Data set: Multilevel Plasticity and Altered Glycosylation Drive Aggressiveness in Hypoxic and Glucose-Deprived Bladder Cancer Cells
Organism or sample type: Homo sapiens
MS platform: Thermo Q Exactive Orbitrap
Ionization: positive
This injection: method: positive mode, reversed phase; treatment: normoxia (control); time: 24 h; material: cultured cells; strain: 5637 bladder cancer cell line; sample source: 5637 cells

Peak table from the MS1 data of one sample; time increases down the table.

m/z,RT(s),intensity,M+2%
164.1071,456,6.5e4,-
144.1748,456,5.5e4,-
508.4878,456,4.6e4,-
165.0675,456,4.4e4,-
271.1149,458,6.3e4,-
128.1435,458,4.8e4,-
325.2373,459,8.2e4,-
129.1275,459,5.4e4,-
149.0296,459,5.2e4,-
147.0917,459,5.0e4,-
269.2107,459,4.9e4,-
98.9952,459,4.7e4,-
484.4876,459,3.8e4,-
408.3234,460,8.0e4,-
136.0162,461,1.7e5,-
263.2004,461,1.0e5,-
255.1954,461,8.0e4,-
215.1252,461,7.8e4,-
175.0815,461,4.9e4,-
136.0837,461,4.4e4,-
331.0020,463,6.0e4,-
257.9771,463,4.6e4,-
211.1693,464,5.5e4,-
454.2926,465,2.5e5,-
109.0765,465,6.3e4,-
156.9908,467,2.2e5,-
135.9804,467,1.6e5,-
267.1369,467,8.0e4,-
177.1024,467,4.6e4,-
140.1150,467,4.1e4,-
127.0755,468,1.0e5,-
610.1831,468,7.5e4,-
107.0707,468,5.8e4,-
83.0862,468,5.1e4,-
279.1382,468,4.5e4,-
174.0668,468,4.3e4,-
141.1274,468,4.0e4,-
160.9869,468,3.8e4,-
296.1461,469,1.9e5,-
123.0490,469,8.5e4,-
